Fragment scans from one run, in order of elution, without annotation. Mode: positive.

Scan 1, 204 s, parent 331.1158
strong (>30%): 267.1017 295.0966
medium (5-30%): 107.0491 221.0961 225.0898 249.0911 268.1047 277.0860 295.1514 296.1010

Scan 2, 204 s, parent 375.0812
strong (>30%): 375.0810
medium (5-30%): 84.0809 87.8681 107.0858 109.1015 163.0281 331.0907

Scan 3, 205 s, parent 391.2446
strong (>30%): 391.2497
medium (5-30%): 91.8890 94.9581 137.0587 142.0472 149.0236 250.1969 360.9867 367.6807

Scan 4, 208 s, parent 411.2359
strong (>30%): 84.0806 237.1116 392.2820 411.2332
medium (5-30%): 315.9992 398.3824

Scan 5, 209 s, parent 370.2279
strong (>30%): 194.0811 370.2278
medium (5-30%): 152.0704 195.0846 212.0917 213.0950 270.1460
weak (<5%): 123.0412 153.0734 269.2004

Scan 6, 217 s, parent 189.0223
strong (>30%): 56.9653
medium (5-30%): 145.0411 161.0962 161.1325
weak (<5%): 105.0701 119.0857 133.1008 145.1010 147.1169 171.1165

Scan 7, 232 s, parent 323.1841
strong (>30%): 323.1819
medium (5-30%): 81.0700 84.0812 95.0857 107.0856 109.1012 113.0603 121.1013 123.1171 211.0985

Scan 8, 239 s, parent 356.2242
strong (>30%): 356.2213
medium (5-30%): 98.0966 119.9950 132.9538 136.8264 144.1020 262.9936 302.7798 312.1934 320.2234

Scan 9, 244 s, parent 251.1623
strong (>30%): 251.1624
medium (5-30%): 81.0702 93.0699 95.0854 109.0645 121.1013 131.0859 187.1493 193.0828 233.1542

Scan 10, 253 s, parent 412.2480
strong (>30%): 412.2491
medium (5-30%): 51.0492 81.0696 123.0417 209.0775 294.1853 312.1961

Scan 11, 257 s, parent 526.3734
strong (>30%): 526.3727
medium (5-30%): 84.0809 98.0063 112.0757 331.0812

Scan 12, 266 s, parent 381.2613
strong (>30%): 381.2637
medium (5-30%): 341.1647 363.2515
weak (<5%): 107.0855 134.8746 145.1019 187.2139

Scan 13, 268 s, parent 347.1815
strong (>30%): 347.1818
medium (5-30%): 107.0855 329.1707 345.0235
weak (<5%): 75.9902 193.8793

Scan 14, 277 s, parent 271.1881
strong (>30%): 271.1886
medium (5-30%): 81.0702 107.9531 123.0418 131.0848 200.1317
weak (<5%): 78.0486

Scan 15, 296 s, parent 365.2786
strong (>30%): 126.0525 240.2322 307.2725 365.2744
medium (5-30%): 262.2135 330.2085 348.2137

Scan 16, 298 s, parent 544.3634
strong (>30%): 544.3625
medium (5-30%): 101.0594 238.0157 246.1476 408.2893 426.2993 468.4683
weak (<5%): 346.9341

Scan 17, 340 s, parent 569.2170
strong (>30%): 181.0494 207.0651 235.0601
medium (5-30%): 236.0643 533.3740
weak (<5%): 93.0692 130.8499 212.9956 381.7845 453.8127

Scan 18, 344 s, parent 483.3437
strong (>30%): 483.3455
medium (5-30%): 299.2567
weak (<5%): 82.9265 88.0394 206.9167

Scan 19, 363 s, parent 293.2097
strong (>30%): 293.2090
medium (5-30%): 67.0546 69.0701 81.0701 95.0854 105.0699 107.0855 119.0855 121.1011 275.2007

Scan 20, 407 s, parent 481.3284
strong (>30%): 345.2380 481.3286
weak (<5%): 104.8584 229.9460 281.2083 346.2402 387.0096

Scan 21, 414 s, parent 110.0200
strong (>30%): 87.0042
medium (5-30%): 67.0547 77.9990 88.0043 96.0093
weak (<5%): 72.9375 81.0702 90.9479 97.0096

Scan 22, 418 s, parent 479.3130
strong (>30%): 479.3128
medium (5-30%): 343.2215
weak (<5%): 58.9454 184.9849 200.9152 257.8979 344.2260

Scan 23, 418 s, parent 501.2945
strong (>30%): 501.2952
medium (5-30%): 71.0856 101.1111 133.0860 135.9044 141.0295 236.7783

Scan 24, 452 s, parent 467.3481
strong (>30%): 467.3506
medium (5-30%): 53.9755 367.8517

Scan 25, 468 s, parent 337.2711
strong (>30%): 337.2715
medium (5-30%): 50.9926 64.9777 87.1170 138.0330

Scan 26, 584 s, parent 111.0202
strong (>30%): 55.0547 69.0451 70.0405 70.0657 83.0606 83.0857 93.0449 93.0699

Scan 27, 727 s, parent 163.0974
strong (>30%): 72.9374 113.9637 131.9742
medium (5-30%): 90.9477

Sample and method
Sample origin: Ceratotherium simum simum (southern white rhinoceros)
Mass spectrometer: Q Exactive
Study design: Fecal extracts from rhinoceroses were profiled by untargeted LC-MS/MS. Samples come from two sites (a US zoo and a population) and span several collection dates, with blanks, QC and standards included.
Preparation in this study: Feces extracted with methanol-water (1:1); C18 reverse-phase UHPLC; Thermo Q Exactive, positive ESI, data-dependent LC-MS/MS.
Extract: methanol-water (1:1)
Method: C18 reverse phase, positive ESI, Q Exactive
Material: feces
Health: healthy
Sex: female
Dataset: SD Zoo - Rhino fecal samples 2019
Tags: Rhino, fecal
Accession: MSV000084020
